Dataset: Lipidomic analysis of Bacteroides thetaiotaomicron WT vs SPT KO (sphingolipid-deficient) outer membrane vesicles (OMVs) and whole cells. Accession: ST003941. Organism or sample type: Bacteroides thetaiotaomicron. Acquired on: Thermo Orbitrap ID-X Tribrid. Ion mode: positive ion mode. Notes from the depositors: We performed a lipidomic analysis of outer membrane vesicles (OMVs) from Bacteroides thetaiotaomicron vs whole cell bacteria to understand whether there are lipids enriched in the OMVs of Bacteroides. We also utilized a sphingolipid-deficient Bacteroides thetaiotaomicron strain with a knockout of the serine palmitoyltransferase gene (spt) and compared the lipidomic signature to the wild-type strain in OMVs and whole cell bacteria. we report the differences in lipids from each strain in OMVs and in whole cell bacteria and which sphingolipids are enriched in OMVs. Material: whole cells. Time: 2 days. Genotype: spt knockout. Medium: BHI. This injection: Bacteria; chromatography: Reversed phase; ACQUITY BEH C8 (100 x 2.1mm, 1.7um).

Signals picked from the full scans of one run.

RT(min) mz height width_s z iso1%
7.97 477.369 1.0e5 7 - -
7.97 1351.893 8.6e4 3 2 172
7.97 936.355 8.1e4 4 - -
7.97 1019.174 7.9e4 2 2 119
7.97 928.356 7.2e4 6 1 68
7.97 445.678 6.2e4 4 - -
7.97 746.381 5.7e4 4 - -
7.97 764.403 5.3e4 3 2 66
7.97 990.327 5.3e4 4 - -
7.98 1016.165 2.3e5 2 2 99
7.98 1027.157 2.2e5 2 2 101
7.98 1337.891 2.0e5 2 1 79
7.98 708.529 1.7e5 3 1 32
7.98 756.912 1.6e5 3 - -
7.98 740.402 1.6e5 3 2 53
7.98 751.418 1.4e5 4 1 38
7.98 900.383 1.3e5 5 1 37
7.98 773.400 1.2e5 5 1 68
7.98 874.384 1.1e5 4 1 44
7.98 1008.681 1.0e5 2 2 71
7.98 1322.428 9.9e4 2 - -
7.98 1030.165 9.6e4 3 2 84
7.98 763.418 9.2e4 3 2 92
7.98 922.339 8.0e4 5 1 42
7.98 688.924 7.6e4 3 - -
7.98 902.357 7.4e4 5 1 60
7.98 1349.383 7.1e4 2 - -
7.98 779.417 6.6e4 4 - -
7.98 724.400 6.2e4 3 - -
7.98 614.535 5.9e4 5 - -
7.98 841.388 5.8e4 4 - -
7.98 747.411 5.7e4 2 2 115
7.98 795.390 5.7e4 4 2 104
7.98 747.460 5.6e4 3 - -
7.98 842.356 5.4e4 3 - -
7.98 942.372 5.4e4 4 - -
7.98 1347.908 5.3e4 3 - -
7.98 761.396 5.2e4 3 2 103
7.98 802.899 4.7e4 3 - -
7.98 332.316 4.5e4 16 - -
7.98 743.411 4.5e4 3 - -
7.98 914.399 4.5e4 4 - -
7.98 1431.873 4.2e4 2 - -
7.99 994.184 2.5e5 2 2 112
7.99 1005.174 2.1e5 2 2 130
7.99 1024.148 1.6e5 2 2 76
7.99 562.444 1.5e5 6 1 45
7.99 725.425 1.4e5 3 2 86
7.99 762.427 1.3e5 4 1 36
7.99 651.446 1.3e5 3 - -
7.99 1340.899 1.2e5 2 2 115
7.99 1330.410 1.2e5 2 2 119
7.99 1362.881 1.1e5 2 2 165
7.99 1359.873 1.1e5 2 2 89
7.99 1058.643 1.1e5 3 - -
7.99 1397.377 1.1e5 3 - -
7.99 1319.419 1.1e5 2 2 91
7.99 1332.916 7.8e4 2 2 104
7.99 777.404 7.6e4 3 2 63
7.99 1013.157 7.4e4 2 2 77
7.99 722.417 7.2e4 4 - -
7.99 1068.206 7.1e4 4 - -
7.99 835.371 7.1e4 4 - -
7.99 1059.145 7.0e4 2 - -
7.99 1366.393 6.7e4 2 - -
7.99 759.921 6.6e4 4 - -
7.99 1355.397 6.5e4 2 2 138
7.99 732.934 5.0e4 2 - -
7.99 373.692 4.9e4 5 - -
7.99 916.374 4.6e4 4 - -
7.99 766.929 4.5e4 4 - -
7.99 1004.342 4.5e4 3 - -
7.99 781.403 4.2e4 2 - -
7.99 892.385 9.7e4 5 - -
7.99 1344.407 7.6e4 2 1 72
7.99 774.898 5.7e4 2 - -
7.99 989.701 5.4e4 4 2 147
7.99 784.914 4.5e4 3 - -
7.99 344.715 4.4e4 4 - -
8.00 633.482 6.2e4 5 - -
8.00 633.507 5.1e4 7 - -
8.00 750.451 4.7e4 5 - -
8.01 579.460 2.1e5 3 1 32
8.01 782.938 1.6e5 3 2 54
8.01 549.488 8.5e4 2 - -
8.01 826.544 7.6e4 3 - -
8.01 1350.909 7.0e4 4 - -
8.01 753.961 6.6e4 5 - -
8.01 1000.692 6.4e4 4 2 122
8.01 1078.695 6.2e4 3 2 137
8.01 1022.673 5.3e4 4 2 117
8.01 1057.169 5.0e4 2 - -
8.01 567.438 4.2e4 2 - -
8.01 1446.986 2.4e5 4 1 82
8.01 742.971 2.0e5 3 2 68
8.01 1468.967 1.1e5 2 1 65
8.01 754.464 1.1e5 3 - -
8.01 704.934 9.2e4 5 2 88
8.01 574.504 6.4e4 3 - -
8.01 827.482 4.8e4 3 2 89
8.01 809.518 4.7e4 4 - -
8.01 717.933 4.5e4 2 2 66
8.01 1093.186 4.4e4 3 2 164
8.01 894.502 4.2e4 3 - -
8.02 903.452 2.5e5 4 1 52
8.02 809.415 2.0e5 5 1 38
8.02 683.940 1.5e5 4 2 64
8.02 675.957 1.4e5 4 2 85
8.02 1328.926 9.2e4 4 1 71
8.02 738.489 9.1e4 2 2 64
8.02 522.597 9.0e4 3 1 41
8.02 971.440 8.7e4 4 1 40
8.02 979.438 7.5e4 4 1 45
8.02 1161.921 7.1e4 2 - -
8.02 1484.933 5.7e4 4 1 91
8.02 1460.002 5.6e4 2 - -
8.02 1096.695 5.2e4 2 - -
8.02 856.459 5.1e4 2 - -
8.02 1074.213 5.0e4 3 2 140
8.02 557.489 5.0e4 4 - -
8.02 765.454 4.8e4 2 - -
8.02 721.445 4.6e4 3 - -
8.02 758.935 4.5e4 3 - -
8.02 865.419 4.2e4 6 - -
8.03 1303.994 2.2e5 2 1 74
8.03 1299.040 1.9e5 2 1 92
8.03 757.461 1.6e5 2 2 84
8.03 823.431 1.4e5 4 1 51
8.03 536.468 1.4e5 2 - -
8.03 965.422 1.2e5 4 1 55
8.03 1475.967 1.2e5 3 1 92
8.03 917.468 1.2e5 3 - -
8.03 1312.959 1.0e5 3 1 93
8.03 1282.012 9.2e4 2 1 85
8.03 660.484 9.0e4 3 2 56
8.03 838.473 8.5e4 3 2 51
8.03 1438.023 7.3e4 2 - -
8.03 771.948 7.1e4 3 2 95
8.03 1356.923 6.4e4 2 1 85
8.03 778.455 5.8e4 4 2 101
8.03 1082.697 5.2e4 2 - -
8.03 913.375 4.7e4 5 - -
8.03 452.395 4.2e4 9 - -
8.03 299.258 2.1e5 3 1 22
8.03 841.482 2.1e5 4 1 56
8.03 761.461 1.5e5 3 1 45
8.03 1319.960 1.3e5 2 1 67
8.03 257.211 1.1e5 3 - -
8.03 829.448 9.8e4 2 1 31
8.03 764.435 8.8e4 5 - -
8.03 679.959 8.3e4 3 - -
8.03 891.418 7.0e4 5 - -
8.03 816.492 6.8e4 2 2 95
8.03 699.563 6.7e4 2 - -
8.03 877.403 6.0e4 6 - -
8.03 1497.949 5.2e4 3 - -
8.03 1085.705 4.7e4 2 - -
8.03 700.953 4.7e4 2 - -
8.03 1007.410 4.2e4 3 1 80
8.04 815.432 1.3e5 6 1 40
8.04 1498.952 8.1e4 2 - -
8.04 753.462 6.6e4 5 - -
8.04 851.403 5.8e4 5 1 70
8.04 985.455 5.5e4 3 - -
8.05 712.491 1.9e5 3 1 42
8.05 533.418 1.5e5 4 1 35
8.06 313.274 1.5e5 4 1 23
8.06 243.196 8.7e4 3 - -
8.06 734.497 5.4e4 3 - -
8.06 493.425 4.7e4 2 - -
8.06 605.352 4.3e4 6 - -
8.06 577.481 4.3e4 6 - -
8.08 583.433 1.2e5 4 1 36
8.08 744.479 8.0e4 4 1 37
8.09 611.500 2.1e5 3 1 47
8.09 760.444 7.7e4 5 - -
8.09 782.426 5.0e4 7 - -
8.09 518.854 4.4e4 9 - -
8.10 860.610 5.5e4 9 - -
8.10 688.491 7.8e4 4 1 40
8.10 584.489 6.1e4 4 1 38
8.10 456.883 4.2e4 8 - -
8.11 338.909 1.6e5 10 - -
8.11 406.896 9.9e4 10 - -
8.11 284.937 5.4e4 12 - -
8.11 350.893 4.6e4 12 - -
8.11 312.910 4.3e4 8 - -
8.12 468.867 1.4e5 9 - -
8.12 324.893 1.2e5 9 - -
8.12 256.906 1.0e5 10 - -
8.12 482.883 9.8e4 9 - -
8.12 392.881 7.1e4 9 - -
8.12 298.894 5.7e4 10 - -
8.12 478.839 5.1e4 8 - -
8.12 494.866 4.6e4 7 - -
8.12 544.853 4.5e4 9 - -
8.12 572.825 4.2e4 8 - -
8.12 400.879 1.6e5 11 - -
8.12 457.272 1.6e5 10 - -
8.12 332.892 1.5e5 11 - -
